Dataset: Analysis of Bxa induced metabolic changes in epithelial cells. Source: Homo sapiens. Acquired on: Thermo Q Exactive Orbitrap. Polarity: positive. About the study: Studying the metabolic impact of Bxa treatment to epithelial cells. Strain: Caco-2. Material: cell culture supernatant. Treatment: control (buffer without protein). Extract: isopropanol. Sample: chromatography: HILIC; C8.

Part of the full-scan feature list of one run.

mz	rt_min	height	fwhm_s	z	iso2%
209.177	1.77	5.1e4	3	-	-
193.159	1.77	4.9e4	3	-	-
723.662	1.77	4.5e4	3	1	-
95.085	1.77	4.4e4	4	-	-
181.159	1.77	3.9e4	3	-	-
227.164	1.77	3.8e4	3	-	-
367.202	1.77	3.7e4	3	-	-
250.178	1.77	3.3e4	3	-	-
368.316	1.77	3.1e4	3	-	-
237.185	1.77	2.9e4	6	-	-
628.184	1.77	2.6e4	3	-	-
121.101	1.77	2.5e4	10	-	-
170.154	1.77	1.9e4	3	-	-
147.117	1.77	1.9e4	3	-	-
431.385	1.77	1.2e5	3	1	-
450.270	1.77	1.2e5	4	1	-
336.327	1.77	9.2e4	4	-	-
211.169	1.77	6.1e4	3	-	-
771.646	1.77	4.4e4	2	1	-
419.228	1.77	4.0e4	3	-	-
214.180	1.77	3.8e4	4	-	-
175.148	1.77	2.8e4	3	-	-
192.151	1.77	2.6e4	3	-	-
242.175	1.77	2.4e4	3	-	-
224.165	1.77	2.2e4	3	-	-
149.132	1.77	2.1e4	3	-	-
245.175	1.77	1.9e4	3	-	-
107.085	1.77	1.8e4	5	-	-
404.220	1.78	1.1e5	3	1	-
278.160	1.78	8.0e4	3	-	-
432.251	1.78	6.5e4	3	-	-
260.150	1.78	5.2e4	4	-	-
320.207	1.78	4.9e4	5	-	-
508.312	1.78	4.5e4	3	1	-
403.194	1.78	4.4e4	4	-	-
432.239	1.78	2.6e4	4	-	-
339.105	1.78	2.2e4	2	-	-
415.194	1.78	2.2e4	4	-	-
385.184	1.78	2.0e4	8	-	-
433.243	1.78	1.9e4	4	-	-
472.276	1.78	1.8e4	9	-	-
369.080	1.78	2.0e5	2	1	-
317.123	1.78	2.6e4	3	-	-
295.115	1.78	2.5e4	2	-	-
167.107	1.78	2.4e4	15	-	-
356.280	1.78	2.2e4	3	-	-
387.181	1.79	8.4e4	2	1	-
404.207	1.79	7.7e4	2	1	-
310.311	1.79	7.0e4	3	1	-
398.239	1.79	3.9e4	3	-	-
650.323	1.79	3.7e4	5	1	-
392.315	1.79	2.5e4	2	-	-
269.138	1.79	2.2e4	11	-	-
334.311	1.79	1.9e4	3	-	-
366.213	1.79	1.8e4	8	-	-
290.160	1.80	1.9e5	3	1	-
295.111	1.80	6.3e4	3	-	-
478.198	1.80	4.6e4	3	1	-
329.158	1.80	4.2e4	3	-	-
242.212	1.80	2.6e4	3	-	-
200.164	1.80	2.6e4	5	-	-
381.148	1.81	3.0e4	2	-	-
192.138	1.81	2.7e4	3	-	-
410.239	1.81	2.6e4	8	-	-
315.181	1.81	2.1e4	8	-	-
378.358	1.81	1.9e4	3	-	-
352.233	1.81	1.9e4	3	-	-
354.337	1.81	7.1e4	4	1	-
324.202	1.82	7.5e4	3	-	-
561.312	1.82	3.7e4	5	1	-
364.343	1.82	2.8e4	3	-	-
173.453	1.82	1.8e4	24	-	-
304.015	1.82	3.2e4	4	-	-
264.738	1.82	3.0e4	3	-	-
160.043	1.82	2.6e4	6	-	-
325.025	1.82	1.7e4	4	-	-
269.035	1.82	1.7e4	3	-	-
308.046	1.83	1.2e5	4	-	-
335.106	1.83	1.0e5	6	-	-
529.000	1.83	7.9e4	2	-	-
338.093	1.83	6.3e4	5	-	-
355.048	1.83	3.9e4	5	-	-
263.667	1.83	3.5e4	3	-	-
266.350	1.83	3.4e4	3	-	-
296.046	1.83	3.3e4	3	-	-
74.096	1.83	3.2e4	5	-	-
460.963	1.83	3.0e4	3	-	-
389.115	1.83	2.9e4	4	-	-
286.986	1.83	1.4e5	5	-	-
281.035	1.83	1.4e5	4	-	-
256.003	1.83	9.3e4	4	-	-
350.327	1.83	5.1e4	3	-	-
280.999	1.83	4.5e4	4	-	-
265.267	1.83	3.1e4	3	-	-
333.300	1.83	2.7e4	3	-	-
364.109	1.83	1.9e4	3	-	-
220.060	1.84	2.4e4	2	-	-
422.151	1.84	2.3e4	2	-	-
266.001	1.85	1.7e5	3	-	-
436.255	1.85	1.5e5	5	1	-
249.206	1.85	1.5e5	2	1	-
336.202	1.85	1.3e5	4	1	-
572.092	1.85	7.7e4	3	1	-
319.285	1.85	6.5e4	2	-	-
176.071	1.85	5.4e4	3	-	-
409.180	1.85	3.7e4	5	1	-
731.102	1.85	3.5e4	5	-	-
240.087	1.85	3.3e4	3	-	-
333.145	1.85	3.3e4	4	1	-
448.234	1.85	2.9e4	3	1	-
393.203	1.85	1.9e4	4	-	-
336.110	1.85	1.9e4	6	-	-
426.134	1.85	1.9e4	2	-	-
261.022	1.85	1.9e4	4	-	-
251.128	1.85	1.9e4	6	-	-
433.041	1.85	1.8e4	3	-	-
158.154	1.86	1.6e5	2	1	-
359.218	1.86	9.7e4	2	1	-
336.311	1.86	8.3e4	2	1	-
348.202	1.86	8.0e4	3	1	-
230.154	1.86	6.0e4	2	-	-
454.989	1.86	3.3e4	3	-	-
225.112	1.86	2.5e4	8	-	-
496.995	1.86	2.1e4	6	-	-
256.087	1.86	2.0e4	3	-	-
381.200	1.86	1.7e4	2	-	-
88.766	1.86	1.7e4	5	-	-
295.014	1.86	1.5e5	2	-	-
88.765	1.86	2.0e4	3	-	-
255.123	1.87	4.0e4	3	-	-
338.218	1.87	2.9e4	3	-	-
228.123	1.87	2.8e4	3	-	-
254.248	1.87	2.7e4	3	-	-
464.431	1.87	2.2e4	2	-	-
366.301	1.87	2.0e4	3	-	-
317.196	1.87	1.8e4	2	-	-
495.992	1.87	8.2e4	6	-	-
400.306	1.87	4.9e4	2	-	-
255.113	1.87	2.7e4	3	-	-
225.149	1.87	2.7e4	4	-	-
308.280	1.87	2.4e4	2	-	-
336.326	1.88	1.7e5	2	1	-
166.086	1.88	3.1e4	6	-	-
291.253	1.88	2.5e4	3	-	-
581.240	1.88	1.8e4	2	-	-
583.256	1.88	1.3e5	2	1	-
123.080	1.88	1.3e5	4	-	-
169.086	1.88	8.2e4	4	-	-
304.176	1.88	8.0e4	3	-	-
233.175	1.88	4.8e4	2	-	-
345.202	1.88	4.7e4	2	-	-
582.248	1.88	4.6e4	2	-	-
141.091	1.88	4.2e4	14	-	-
269.138	1.88	3.5e4	4	-	-
287.149	1.88	3.3e4	3	-	-
631.277	1.88	3.3e4	3	1	-
406.244	1.88	3.1e4	2	-	-
382.244	1.88	3.0e4	3	-	-
292.176	1.88	2.9e4	5	-	-
208.097	1.88	2.7e4	2	-	-
179.107	1.88	2.5e4	15	-	-
306.155	1.88	2.0e4	5	-	-
480.281	1.89	1.3e5	3	1	-
394.353	1.89	1.3e5	2	1	-
315.134	1.89	8.6e4	2	1	-
408.369	1.89	6.5e4	2	1	-
101.060	1.89	6.3e4	2	-	-
183.102	1.89	6.0e4	3	-	-
365.223	1.89	5.6e4	2	-	-
401.229	1.89	4.7e4	2	-	-
235.190	1.89	4.2e4	2	-	-
227.128	1.89	4.1e4	4	-	-
528.180	1.89	4.0e4	2	-	-
422.385	1.89	3.8e4	2	-	-
295.154	1.89	3.6e4	2	-	-
377.326	1.89	3.5e4	2	-	-
267.159	1.89	3.3e4	3	-	-
211.133	1.89	3.3e4	15	-	-
155.107	1.89	3.3e4	5	-	-
370.332	1.89	3.2e4	3	-	-
611.250	1.89	3.2e4	4	-	-
393.020	1.89	3.1e4	5	-	-
271.154	1.89	3.1e4	6	-	-
139.075	1.89	2.7e4	16	-	-
301.090	1.89	2.5e4	2	-	-
213.112	1.89	2.4e4	5	-	-
283.154	1.89	2.4e4	15	-	-
386.363	1.89	2.4e4	1	-	-
200.201	1.89	2.4e4	2	-	-
165.091	1.89	2.4e4	13	-	-
153.091	1.89	2.3e4	16	-	-
197.117	1.89	2.3e4	4	-	-
243.123	1.89	2.3e4	13	-	-
645.292	1.89	2.2e4	1	-	-
303.180	1.89	2.1e4	2	-	-
350.218	1.89	2.0e4	2	-	-
390.072	1.89	2.0e4	2	-	-
297.170	1.89	2.0e4	6	-	-
353.117	1.89	1.9e4	2	-	-
223.133	1.89	1.9e4	4	-	-
